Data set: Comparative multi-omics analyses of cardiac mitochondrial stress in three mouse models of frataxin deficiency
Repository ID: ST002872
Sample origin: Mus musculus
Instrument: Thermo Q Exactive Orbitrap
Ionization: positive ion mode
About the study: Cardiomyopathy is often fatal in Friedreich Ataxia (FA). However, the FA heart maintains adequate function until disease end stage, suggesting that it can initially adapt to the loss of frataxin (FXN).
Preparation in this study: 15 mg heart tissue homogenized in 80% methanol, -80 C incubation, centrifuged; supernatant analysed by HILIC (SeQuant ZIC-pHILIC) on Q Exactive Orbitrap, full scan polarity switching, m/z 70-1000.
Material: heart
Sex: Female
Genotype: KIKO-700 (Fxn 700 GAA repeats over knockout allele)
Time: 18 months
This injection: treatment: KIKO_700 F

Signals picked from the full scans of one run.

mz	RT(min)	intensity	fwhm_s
173.129	10.79	4.0e4	13
259.191	10.79	3.8e4	21
332.147	10.79	3.6e4	18
176.071	10.79	3.3e4	10
258.110	10.81	3.3e5	20
358.164	10.81	1.5e5	16
737.614	10.81	1.0e5	9
144.102	10.81	8.2e4	17
168.077	10.81	7.7e4	23
524.059	10.81	7.0e4	9
164.128	10.81	6.6e4	27
213.160	10.81	6.6e4	45
212.105	10.81	6.1e4	12
134.058	10.81	5.7e4	11
119.061	10.81	5.6e4	18
175.108	10.81	5.5e4	20
183.062	10.81	5.2e4	23
248.035	10.81	5.2e4	7
241.155	10.81	4.9e4	23
159.100	10.81	4.9e4	18
684.203	10.81	4.6e4	16
175.119	10.81	4.5e4	16
163.116	10.81	4.4e4	9
134.071	10.81	4.2e4	22
327.008	10.81	4.0e4	12
156.066	10.81	3.6e4	11
87.055	10.83	3.2e5	12
542.069	10.83	3.1e5	11
190.108	10.83	2.9e5	24
161.129	10.83	2.7e5	17
266.124	10.83	2.7e5	12
349.118	10.83	2.6e5	18
811.114	10.83	2.3e5	11
231.098	10.83	2.2e5	16
73.901	10.83	1.6e5	11
675.103	10.83	1.6e5	10
428.037	10.83	1.1e5	9
724.084	10.83	6.8e4	7
172.116	10.83	5.8e4	22
246.080	10.83	5.7e4	13
215.094	10.83	4.9e4	12
216.087	10.83	4.1e4	13
199.057	10.83	4.0e4	11
78.044	10.83	3.6e4	15
166.027	10.83	3.4e4	7
276.067	10.85	3.7e5	10
233.113	10.85	2.4e5	10
116.034	10.85	2.4e5	13
210.088	10.85	2.0e5	11
239.139	10.85	1.6e5	21
230.096	10.85	1.3e5	16
214.099	10.85	1.2e5	13
186.088	10.85	1.1e5	21
157.061	10.85	9.5e4	11
329.149	10.85	8.4e4	13
329.194	10.85	8.4e4	10
213.094	10.85	7.5e4	12
269.108	10.85	6.6e4	23
302.135	10.85	5.6e4	15
124.053	10.85	4.7e4	10
269.136	10.85	4.7e4	7
322.107	10.85	4.4e4	9
156.084	10.85	4.3e4	9
759.222	10.85	3.4e4	20
204.134	10.87	1.7e5	15
371.551	10.87	1.3e5	9
683.091	10.87	1.0e5	9
738.115	10.87	6.8e4	11
208.075	10.87	6.5e4	27
234.088	10.87	6.3e4	15
228.098	10.87	6.2e4	13
172.072	10.87	5.0e4	12
401.215	10.87	4.8e4	7
168.069	10.87	4.3e4	11
190.026	10.87	3.9e4	9
132.066	10.89	2.9e5	228
320.091	10.89	1.4e5	11
244.166	10.89	6.0e4	10
249.096	10.89	5.2e4	5
238.045	10.91	3.2e5	9
73.788	10.91	3.1e5	15
338.156	10.91	2.3e5	12
163.072	10.91	1.6e5	11
365.106	10.91	1.1e5	11
879.173	10.91	1.1e5	9
155.043	10.91	1.1e5	13
234.077	10.91	1.0e5	12
157.074	10.91	9.6e4	16
246.156	10.91	9.5e4	10
169.986	10.91	7.5e4	16
181.108	10.91	7.2e4	11
228.111	10.91	6.1e4	10
346.161	10.91	4.6e4	9
309.166	10.91	4.2e4	10
101.035	10.91	4.0e4	9
320.146	10.91	3.6e4	7
373.172	10.91	3.3e4	10
537.223	10.93	3.1e5	12
269.115	10.93	3.1e5	9
148.061	10.93	1.7e5	13
150.076	10.93	1.7e5	10
333.169	10.93	9.6e4	16
164.082	10.93	8.7e4	17
223.059	10.93	8.7e4	32
473.120	10.93	5.1e4	7
84.058	10.93	4.9e4	13
187.108	10.93	4.8e4	20
301.187	10.93	4.6e4	9
142.061	10.93	4.5e4	18
431.119	10.93	4.5e4	6
174.076	10.93	4.3e4	24
711.070	10.93	3.5e4	5
272.172	10.95	2.0e5	10
164.092	10.95	1.3e5	16
198.053	10.95	1.3e5	11
298.097	10.95	1.2e5	16
323.145	10.95	1.2e5	11
103.087	10.95	1.1e5	24
200.023	10.95	9.4e4	23
227.125	10.95	8.5e4	6
270.148	10.95	7.0e4	16
359.156	10.95	5.3e4	15
72.081	10.95	5.2e4	20
167.093	10.95	5.0e4	13
122.077	10.95	4.4e4	6
713.067	10.95	3.9e4	9
166.055	10.95	3.2e4	9
250.094	10.97	2.1e5	11
637.136	10.97	2.0e5	6
688.115	10.97	1.3e5	10
213.051	10.97	9.3e4	11
362.102	10.97	8.1e4	10
315.239	10.97	7.3e4	16
392.034	10.97	7.3e4	7
97.027	10.97	6.6e4	9
177.066	10.97	4.6e4	24
364.118	10.97	4.6e4	16
820.149	10.97	4.0e4	11
189.087	10.97	3.5e4	21
154.005	10.97	3.1e4	24
563.127	11.00	1.9e5	7
541.148	11.00	1.4e5	13
114.062	11.00	8.6e4	22
252.144	11.00	8.6e4	30
262.142	11.00	8.1e4	10
159.070	11.00	7.4e4	16
387.191	11.00	6.9e4	11
910.190	11.00	6.6e4	5
204.087	11.00	5.6e4	26
435.161	11.00	5.2e4	12
491.061	11.00	4.9e4	6
142.050	11.00	4.7e4	34
199.108	11.00	4.1e4	15
136.097	11.02	3.7e5	16
176.097	11.02	2.8e5	15
176.093	11.02	1.8e5	15
126.066	11.02	1.3e5	222
70.065	11.02	9.8e4	7
88.039	11.02	8.7e4	18
159.083	11.02	8.3e4	14
172.097	11.02	5.2e4	24
215.139	11.02	4.1e4	18
420.163	11.02	3.9e4	11
123.079	11.02	3.7e4	12
133.105	11.02	3.6e4	7
115.087	11.04	2.4e5	11
351.199	11.04	1.8e5	10
333.570	11.04	1.3e5	7
130.098	11.04	1.0e5	10
252.108	11.04	9.2e4	14
158.093	11.04	9.1e4	13
248.170	11.04	7.4e4	35
283.042	11.04	6.0e4	6
610.185	11.04	5.1e4	23
373.323	11.04	4.4e4	10
327.009	11.04	4.3e4	21
74.125	11.04	4.3e4	5
146.118	11.04	4.2e4	29
137.065	11.06	2.5e5	167
114.055	11.06	2.3e5	18
97.028	11.06	2.0e5	6
133.097	11.06	1.0e5	16
275.124	11.06	9.5e4	12
160.062	11.06	7.3e4	7
251.186	11.06	6.0e4	47
199.039	11.06	5.6e4	23
150.058	11.06	5.1e4	24
870.228	11.06	3.5e4	10
141.066	11.08	1.3e5	26
427.045	11.08	7.9e4	17
123.058	11.08	7.5e4	10
165.114	11.08	5.9e4	39
176.095	11.10	2.6e5	15
74.013	11.10	2.1e5	13
77.236	11.10	1.8e5	12
523.167	11.10	1.6e5	13
164.074	11.10	8.6e4	12
160.074	11.10	8.4e4	12
74.012	11.10	7.0e4	15
77.234	11.10	6.4e4	11
411.066	11.10	6.1e4	12
165.066	11.10	4.8e4	8
469.072	11.10	4.4e4	6
487.065	11.10	4.1e4	10
191.082	11.10	4.1e4	23
77.347	11.10	3.1e4	11
251.070	11.12	3.6e5	15
717.116	11.12	2.7e5	17
87.016	11.12	1.9e5	16
98.984	11.12	1.1e5	11
157.097	11.12	5.3e4	32
119.035	11.12	5.2e4	10
238.092	11.12	5.1e4	8
201.124	11.12	4.9e4	28
184.062	11.14	3.7e5	12
348.042	11.14	3.7e5	11
176.111	11.14	2.2e5	12
371.056	11.14	1.4e5	19
137.059	11.14	1.1e5	24
220.082	11.14	8.6e4	13
263.050	11.14	6.4e4	7
185.071	11.16	3.4e5	13
348.029	11.16	1.0e5	14
359.169	11.16	9.9e4	10
733.081	11.16	6.0e4	13
849.197	11.16	4.5e4	8
125.000	11.18	2.3e5	12
878.200	11.18	1.3e5	11
591.103	11.18	6.9e4	10
206.056	11.20	3.5e5	13
140.011	11.20	1.1e5	13
635.138	11.20	1.1e5	12
430.061	11.20	5.2e4	17
207.079	11.20	4.4e4	10
205.082	11.20	4.2e4	15
123.050	11.20	3.5e4	10
395.162	11.22	8.7e4	15
483.187	11.22	7.4e4	9
304.176	11.22	6.9e4	414
482.199	11.22	5.9e4	7
264.048	11.22	4.8e4	18
166.098	11.22	4.6e4	13
471.141	11.22	4.3e4	7
166.027	11.24	2.2e5	15
305.171	11.24	5.0e4	10
219.098	11.24	4.8e4	9
187.081	11.24	3.5e4	10
360.150	11.26	1.5e5	34
553.119	11.26	1.2e5	9
290.080	11.26	9.7e4	18
595.159	11.26	8.4e4	9
127.062	11.26	6.9e4	6
136.040	11.26	4.5e4	12
377.099	11.26	3.8e4	5
329.005	11.26	3.7e4	50
72.793	11.26	3.6e4	5
838.220	11.26	3.6e4	9
155.093	11.26	2.8e4	13
428.179	11.28	3.2e5	10
287.037	11.28	7.2e4	12
973.215	11.28	6.7e4	10
457.169	11.28	5.9e4	7
156.066	11.28	4.2e4	27
173.092	11.28	3.1e4	13
291.065	11.30	1.3e5	16
77.021	11.30	1.2e5	15
76.021	11.30	1.1e5	16
162.022	11.30	1.0e5	16
962.240	11.30	9.7e4	9
358.073	11.30	8.7e4	13
156.042	11.30	6.8e4	10
218.114	11.30	6.5e4	10
76.020	11.30	5.0e4	12
346.038	11.30	3.9e4	11
177.088	11.30	3.7e4	19
123.092	11.30	3.7e4	18
264.055	11.30	3.0e4	12
159.100	11.30	2.8e4	6
233.059	11.32	3.0e5	16
513.140	11.32	1.7e5	12
114.062	11.32	7.4e4	10
142.032	11.32	6.2e4	11
693.101	11.32	4.4e4	10
106.086	11.32	3.9e4	11
320.091	11.32	3.5e4	12
178.123	11.32	3.2e4	21
645.132	11.34	8.6e4	10
387.064	11.34	7.5e4	6
366.144	11.34	6.8e4	10
283.042	11.34	6.3e4	10
456.201	11.34	5.5e4	7
922.259	11.34	5.4e4	7
435.161	11.34	5.3e4	15
401.111	11.34	5.0e4	10
336.140	11.34	4.9e4	13
684.204	11.34	4.0e4	170
210.113	11.34	2.9e4	13
290.087	11.36	2.3e5	15
633.192	11.36	6.4e4	10
145.097	11.36	5.1e4	11
158.165	11.36	4.8e4	15
984.218	11.36	4.6e4	9
160.097	11.36	4.5e4	7
333.169	11.36	4.2e4	9
181.097	11.36	4.1e4	9
111.092	11.36	4.0e4	12
133.105	11.36	3.7e4	21
202.108	11.36	3.1e4	11
199.108	11.36	2.8e4	13
519.180	11.38	2.7e5	16
677.137	11.38	2.5e5	15
215.223	11.38	7.6e4	31
227.103	11.38	5.3e4	12
219.109	11.38	4.1e4	12
323.102	11.38	4.0e4	16
373.322	11.38	3.9e4	23
154.061	11.38	3.5e4	5
198.168	11.38	3.1e4	9
246.110	11.38	3.1e4	21
357.123	11.40	1.4e5	15
306.076	11.40	9.2e4	26
127.087	11.40	9.1e4	21
659.139	11.40	8.9e4	10
148.049	11.40	8.6e4	4
653.122	11.40	8.3e4	9
245.059	11.40	8.1e4	17
155.082	11.40	7.1e4	44
136.022	11.40	6.9e4	11
345.141	11.40	5.3e4	11
541.161	11.40	5.1e4	6
116.107	11.40	4.6e4	15
490.226	11.40	4.5e4	8
146.060	11.40	4.2e4	11
542.069	11.40	4.0e4	11
270.101	11.42	3.5e5	12
493.092	11.42	1.7e5	12
477.114	11.42	1.7e5	7
148.082	11.42	1.0e5	6
262.151	11.42	7.1e4	11
699.118	11.42	6.7e4	7
259.191	11.42	5.5e4	18
186.185	11.42	4.9e4	369
172.072	11.44	3.2e5	13
473.162	11.44	1.9e5	8
110.071	11.44	1.0e5	13
130.046	11.44	1.0e5	15
179.064	11.44	7.6e4	370
82.048	11.44	6.5e4	159
245.074	11.44	5.8e4	7
275.171	11.44	2.8e4	12
352.055	11.46	2.9e5	12
130.045	11.46	2.4e5	12
365.106	11.46	1.4e5	8
146.165	11.46	1.1e5	23
148.499	11.46	9.2e4	12
119.060	11.46	8.5e4	6
292.083	11.46	7.9e4	10
322.070	11.46	6.2e4	7
75.031	11.46	5.9e4	5
374.037	11.46	3.0e4	7
124.087	11.48	3.3e5	372
306.093	11.48	2.8e5	12
337.080	11.48	2.3e5	12
233.150	11.48	2.3e5	13
392.034	11.48	1.5e5	12
371.056	11.48	1.2e5	16
345.096	11.48	9.9e4	11
167.082	11.48	8.4e4	38
471.182	11.48	8.3e4	10
95.024	11.48	8.2e4	10
529.174	11.48	8.1e4	10
85.028	11.48	7.1e4	12
252.083	11.48	7.0e4	11
289.162	11.48	6.6e4	16
340.081	11.48	5.9e4	19
610.184	11.48	5.0e4	7
425.045	11.50	2.8e5	24
189.087	11.50	2.3e5	12
249.108	11.50	2.0e5	11
198.043	11.50	1.9e5	15
126.055	11.50	1.9e5	97
339.065	11.50	1.5e5	11
317.095	11.50	1.5e5	11
164.071	11.50	1.1e5	24
464.136	11.50	9.6e4	10
345.106	11.50	8.8e4	13
162.055	11.50	8.0e4	27
180.087	11.50	7.7e4	16
488.106	11.50	7.6e4	10
637.232	11.50	7.1e4	19
157.134	11.50	6.9e4	31
185.092	11.50	6.7e4	63
233.051	11.50	6.4e4	13
759.222	11.50	3.2e4	18
107.060	11.50	2.8e4	11
131.034	11.52	3.9e5	12
480.114	11.52	3.5e5	12
435.128	11.52	2.6e5	12
688.115	11.52	1.8e5	7
131.047	11.52	1.4e5	11
